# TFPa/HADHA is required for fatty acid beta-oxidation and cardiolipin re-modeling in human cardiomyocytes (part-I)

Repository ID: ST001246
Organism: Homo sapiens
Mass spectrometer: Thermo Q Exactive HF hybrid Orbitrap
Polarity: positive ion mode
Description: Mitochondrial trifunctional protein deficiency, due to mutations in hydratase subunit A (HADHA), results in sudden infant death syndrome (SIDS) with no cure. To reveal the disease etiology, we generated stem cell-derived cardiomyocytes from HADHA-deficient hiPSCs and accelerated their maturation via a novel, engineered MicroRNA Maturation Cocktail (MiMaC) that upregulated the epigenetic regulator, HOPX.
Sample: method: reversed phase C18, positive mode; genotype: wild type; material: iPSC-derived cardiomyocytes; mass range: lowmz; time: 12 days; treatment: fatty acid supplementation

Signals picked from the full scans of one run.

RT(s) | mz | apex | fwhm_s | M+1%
519 | 436.3259 | 1.5e5 | 9 | -
519 | 214.1444 | 1.4e5 | 4 | -
520 | 429.2403 | 2.3e5 | 10 | -
520 | 132.1383 | 7.8e5 | 8 | -
520 | 751.5616 | 1.4e5 | 2 | -
521 | 149.0163 | 2.2e5 | 2 | -
521 | 214.0341 | 1.4e5 | 7 | -
521 | 213.1605 | 1.3e5 | 3 | -
521 | 279.1736 | 2.3e5 | 10 | -
522 | 210.3155 | 1.5e5 | 2 | -
522 | 317.1149 | 6.6e5 | 47 | -
522 | 135.0838 | 5.2e5 | 6 | -
522 | 414.2696 | 9.9e5 | 46 | -
522 | 537.3946 | 2.3e5 | 19 | -
522 | 239.2247 | 2.2e5 | 36 | -
522 | 372.7385 | 1.3e5 | 6 | -
523 | 214.9518 | 1.6e5 | 5 | -
523 | 213.2329 | 1.5e5 | 2 | -
524 | 131.1562 | 1.6e5 | 10 | -
524 | 415.2727 | 1.5e5 | 13 | -
524 | 213.1910 | 3.2e5 | 48 | -
524 | 227.2064 | 2.7e5 | 18 | -
524 | 198.1768 | 2.3e5 | 7 | -
524 | 281.8428 | 1.3e5 | 8 | -
525 | 210.0842 | 2.0e5 | 5 | -
525 | 196.1593 | 1.9e5 | 35 | -
525 | 692.4212 | 1.6e5 | 7 | -
525 | 200.1919 | 1.5e5 | 4 | -
525 | 213.2303 | 1.5e5 | 6 | -
525 | 214.1123 | 1.8e5 | 2 | -
525 | 196.1796 | 1.8e5 | 6 | -
527 | 750.5577 | 2.0e5 | 3 | -
528 | 130.1613 | 6.6e5 | 11 | -
528 | 190.0499 | 1.9e5 | 6 | -
528 | 437.3457 | 1.5e5 | 6 | -
528 | 450.3579 | 1.6e5 | 6 | -
528 | 146.0635 | 1.7e5 | 6 | -
528 | 196.1800 | 1.6e5 | 4 | -
529 | 214.1054 | 4.7e5 | 28 | -
529 | 214.0704 | 2.9e5 | 10 | -
529 | 149.0302 | 2.1e5 | 14 | -
529 | 210.3141 | 1.6e5 | 17 | -
529 | 339.2363 | 1.5e5 | 2 | -
529 | 214.9515 | 1.3e5 | 4 | -
530 | 195.1227 | 3.2e5 | 60 | -
530 | 886.6774 | 1.3e5 | 2 | -
530 | 887.6887 | 1.4e6 | 4 | 66
530 | 903.6621 | 1.9e5 | 5 | -
530 | 904.6660 | 1.8e5 | 2 | -
531 | 952.8108 | 3.0e5 | 3 | 72
531 | 966.8269 | 2.5e5 | 3 | 64
531 | 864.6976 | 1.8e5 | 2 | 85
531 | 142.9964 | 1.7e5 | 6 | -
531 | 909.7441 | 5.3e5 | 3 | -
531 | 910.7541 | 5.0e5 | 4 | 51
531 | 623.5030 | 1.9e5 | 3 | -
531 | 573.4879 | 1.8e5 | 2 | 32
531 | 130.1665 | 1.4e5 | 10 | -
532 | 214.0318 | 4.2e5 | 4 | -
532 | 197.0808 | 3.5e5 | 3 | -
532 | 980.7543 | 1.7e5 | 3 | -
532 | 880.7175 | 1.4e5 | 2 | -
532 | 642.6032 | 2.4e5 | 10 | 60
532 | 331.2480 | 1.9e5 | 8 | -
533 | 214.0800 | 1.1e6 | 8 | -
533 | 214.1469 | 2.2e5 | 8 | -
533 | 608.5691 | 1.3e5 | 3 | -
533 | 232.1195 | 1.0e6 | 21 | -
533 | 217.0885 | 8.5e5 | 44 | -
533 | 217.9694 | 1.9e5 | 4 | -
533 | 210.3124 | 1.9e5 | 4 | -
534 | 214.1018 | 1.0e6 | 49 | -
534 | 214.0740 | 4.6e5 | 29 | -
534 | 301.1945 | 2.1e5 | 10 | -
534 | 607.5657 | 2.1e5 | 9 | -
534 | 237.1711 | 1.4e5 | 7 | -
534 | 214.0356 | 3.2e5 | 5 | -
534 | 684.6503 | 1.5e5 | 4 | -
535 | 170.1175 | 1.4e5 | 3 | -
535 | 121.0285 | 3.1e5 | 57 | -
535 | 279.1822 | 1.4e5 | 7 | -
536 | 532.4393 | 3.3e5 | 17 | -
536 | 214.9538 | 1.9e5 | 9 | -
536 | 760.5844 | 1.4e5 | 6 | -
536 | 680.4800 | 1.4e5 | 2 | -
536 | 236.1676 | 1.1e6 | 14 | -
536 | 730.6502 | 1.4e5 | 4 | -
537 | 419.3154 | 2.1e5 | 16 | 28
537 | 409.3824 | 1.5e5 | 2 | -
537 | 184.1444 | 1.5e5 | 5 | -
537 | 196.1446 | 1.3e5 | 5 | -
538 | 187.0616 | 9.1e5 | 249 | -
538 | 214.1155 | 1.3e5 | 4 | -
538 | 625.5187 | 4.1e5 | 5 | 45
538 | 437.3456 | 2.0e5 | 7 | -
538 | 663.4536 | 2.4e5 | 12 | -
538 | 200.1920 | 1.7e5 | 2 | -
539 | 502.3159 | 1.4e5 | 5 | -
539 | 210.0841 | 1.9e5 | 5 | -
540 | 149.0162 | 2.1e5 | 3 | -
